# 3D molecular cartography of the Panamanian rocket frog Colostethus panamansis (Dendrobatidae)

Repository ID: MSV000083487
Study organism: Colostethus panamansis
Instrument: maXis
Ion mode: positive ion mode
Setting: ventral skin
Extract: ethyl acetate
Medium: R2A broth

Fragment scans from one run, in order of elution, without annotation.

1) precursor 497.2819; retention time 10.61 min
msms = [
    (437.248, 100),
    (377.230, 71),
    (317.207, 39),
    (175.148, 24),
    (495.251, 23),
    (438.256, 23),
    (235.206, 20),
    (435.238, 20),
    (105.070, 15),
    (495.329, 14)
]

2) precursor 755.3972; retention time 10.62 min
msms = [
    (695.362, 100),
    (437.193, 65),
    (635.333, 49),
    (696.360, 49),
    (575.314, 41),
    (438.199, 29),
    (413.285, 25),
    (753.428, 24),
    (515.295, 23),
    (636.341, 19)
]

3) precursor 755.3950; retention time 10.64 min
msms = [
    (695.357, 100),
    (437.191, 72),
    (696.365, 43),
    (515.295, 34),
    (635.340, 31),
    (753.421, 30),
    (438.196, 25),
    (575.316, 19),
    (753.366, 19),
    (338.232, 15)
]

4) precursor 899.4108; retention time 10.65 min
msms = [
    (839.389, 100),
    (840.379, 62),
    (897.412, 53),
    (437.189, 34),
    (321.200, 33),
    (719.368, 30),
    (779.350, 30),
    (337.220, 28),
    (895.523, 25),
    (413.279, 24)
]

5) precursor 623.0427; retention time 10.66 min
msms = [
    (540.005, 100),
    (477.987, 40),
    (558.014, 33),
    (393.970, 32),
    (455.988, 27),
    (475.992, 25),
    (331.950, 15),
    (541.007, 14),
    (413.979, 14),
    (351.957, 13)
]

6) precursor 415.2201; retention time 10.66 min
msms = [
    (119.085, 100),
    (135.080, 15),
    (413.293, 12),
    (107.082, 10),
    (398.334, 8),
    (120.089, 7),
    (175.151, 6),
    (121.095, 4),
    (125.060, 4),
    (161.139, 3)
]

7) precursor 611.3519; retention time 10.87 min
msms = [
    (551.313, 100),
    (491.293, 59),
    (609.322, 57),
    (431.281, 38),
    (549.309, 36),
    (552.311, 33),
    (489.276, 26),
    (492.306, 24),
    (337.105, 23),
    (429.263, 20)
]

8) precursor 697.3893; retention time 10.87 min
msms = [
    (381.131, 100),
    (637.355, 45),
    (577.334, 25),
    (695.359, 22),
    (638.360, 19),
    (517.310, 16),
    (382.132, 14),
    (635.339, 11),
    (695.460, 10),
    (337.103, 10)
]

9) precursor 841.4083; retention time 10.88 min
msms = [
    (841.416, 100),
    (781.383, 33),
    (381.130, 17),
    (279.208, 16),
    (721.359, 15),
    (661.314, 13),
    (839.430, 11),
    (722.382, 11),
    (782.399, 10),
    (339.237, 9)
]

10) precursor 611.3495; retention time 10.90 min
msms = [
    (611.340, 100),
    (551.321, 56),
    (491.297, 42),
    (609.323, 31),
    (549.304, 24),
    (431.278, 18),
    (552.322, 17),
    (337.103, 14),
    (489.285, 14),
    (371.256, 11)
]

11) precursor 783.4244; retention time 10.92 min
msms = [
    (783.415, 100),
    (723.390, 31),
    (781.398, 20),
    (663.369, 18),
    (381.136, 17),
    (603.346, 12),
    (724.393, 9),
    (661.360, 7),
    (543.323, 6),
    (337.103, 6)
]

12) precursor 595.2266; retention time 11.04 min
msms = [
    (149.060, 100),
    (377.122, 69),
    (337.104, 65),
    (163.074, 33),
    (475.193, 26),
    (397.381, 19),
    (338.106, 19),
    (593.362, 15),
    (105.035, 11),
    (164.079, 10)
]

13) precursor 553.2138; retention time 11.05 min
msms = [
    (333.095, 100),
    (149.060, 54),
    (431.167, 53),
    (493.311, 23),
    (334.095, 21),
    (105.034, 11),
    (433.288, 11),
    (233.079, 10),
    (432.173, 9),
    (551.319, 7)
]

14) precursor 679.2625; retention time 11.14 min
msms = [
    (337.104, 100),
    (365.136, 59),
    (338.108, 18),
    (366.138, 13),
    (339.110, 2),
    (367.143, 2),
    (335.219, 1),
    (337.234, 1)
]

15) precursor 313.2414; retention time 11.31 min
msms = [
    (149.059, 100),
    (105.034, 24),
    (133.098, 7),
    (106.034, 5),
    (111.043, 4),
    (209.144, 4),
    (261.184, 4)
]

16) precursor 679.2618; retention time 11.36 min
msms = [
    (365.135, 100),
    (337.103, 38),
    (366.139, 22),
    (338.108, 6),
    (367.141, 3),
    (243.097, 2)
]

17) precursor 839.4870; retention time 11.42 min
msms = [
    (839.476, 100),
    (837.462, 28),
    (779.449, 25),
    (777.434, 12),
    (780.465, 10),
    (719.430, 10),
    (720.434, 6),
    (717.417, 5),
    (659.414, 5),
    (657.399, 4)
]

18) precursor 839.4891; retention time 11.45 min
msms = [
    (779.453, 100),
    (837.460, 94),
    (719.434, 40),
    (777.432, 37),
    (780.454, 28),
    (659.414, 19),
    (720.442, 17),
    (778.440, 17),
    (781.468, 17),
    (717.412, 15)
]

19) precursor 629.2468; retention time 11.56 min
msms = [
    (261.110, 100),
    (409.125, 79),
    (507.199, 37),
    (410.130, 17),
    (262.112, 12),
    (163.075, 9),
    (508.201, 7),
    (287.090, 5),
    (337.105, 4),
    (411.129, 4)
]

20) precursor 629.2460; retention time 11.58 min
msms = [
    (261.109, 100),
    (409.125, 84),
    (507.200, 41),
    (410.129, 17),
    (262.114, 12),
    (508.201, 10),
    (163.075, 8),
    (287.089, 7),
    (189.016, 4),
    (449.161, 4)
]

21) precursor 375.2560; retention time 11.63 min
msms = [
    (375.251, 100),
    (149.059, 61),
    (105.033, 12),
    (150.060, 11),
    (135.118, 4),
    (136.119, 2),
    (149.116, 2),
    (355.301, 2),
    (147.117, 2),
    (245.126, 2)
]

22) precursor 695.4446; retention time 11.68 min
msms = [
    (693.418, 100),
    (635.413, 90),
    (575.392, 58),
    (636.417, 42),
    (515.370, 33),
    (633.398, 33),
    (573.377, 24),
    (634.399, 23),
    (513.355, 20),
    (576.395, 16)
]

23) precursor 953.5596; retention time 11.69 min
msms = [
    (951.524, 100),
    (893.521, 78),
    (894.524, 42),
    (891.504, 35),
    (833.504, 29),
    (950.525, 21),
    (834.501, 18),
    (895.531, 17),
    (831.485, 11),
    (892.507, 11)
]

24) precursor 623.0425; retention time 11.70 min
msms = [
    (540.005, 100),
    (621.359, 47),
    (477.991, 40),
    (558.018, 35),
    (475.996, 26),
    (393.969, 25),
    (620.444, 20),
    (455.985, 19),
    (415.974, 17),
    (541.013, 16)
]

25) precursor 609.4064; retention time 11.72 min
msms = [
    (607.383, 100),
    (549.374, 70),
    (547.362, 55),
    (489.355, 51),
    (487.342, 32),
    (427.316, 22),
    (550.376, 20),
    (429.333, 17),
    (548.370, 16),
    (490.362, 14)
]

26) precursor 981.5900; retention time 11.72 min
msms = [
    (979.564, 100),
    (921.551, 29),
    (919.538, 17),
    (861.535, 12),
    (978.553, 11),
    (977.544, 10),
    (801.511, 10),
    (862.540, 9),
    (922.541, 9),
    (920.536, 7)
]

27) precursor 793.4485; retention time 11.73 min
msms = [
    (733.411, 100),
    (734.417, 45),
    (673.396, 42),
    (735.427, 30),
    (553.350, 25),
    (791.483, 21),
    (674.398, 18),
    (613.373, 18),
    (675.415, 14),
    (614.380, 14)
]

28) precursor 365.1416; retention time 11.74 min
msms = [
    (243.100, 100),
    (105.034, 39),
    (363.287, 29),
    (163.075, 25),
    (107.074, 21),
    (221.107, 21),
    (244.100, 19),
    (348.180, 19),
    (189.064, 19),
    (321.186, 17)
]

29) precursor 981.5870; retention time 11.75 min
msms = [
    (979.559, 100),
    (921.555, 34),
    (919.533, 25),
    (978.552, 17),
    (922.554, 16),
    (861.535, 15),
    (977.540, 12),
    (801.510, 11),
    (920.546, 10),
    (860.523, 8)
]

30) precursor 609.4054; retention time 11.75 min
msms = [
    (607.381, 100),
    (549.375, 86),
    (547.362, 57),
    (489.353, 45),
    (550.379, 27),
    (487.336, 27),
    (427.316, 25),
    (490.358, 16),
    (429.339, 15),
    (429.302, 13)
]
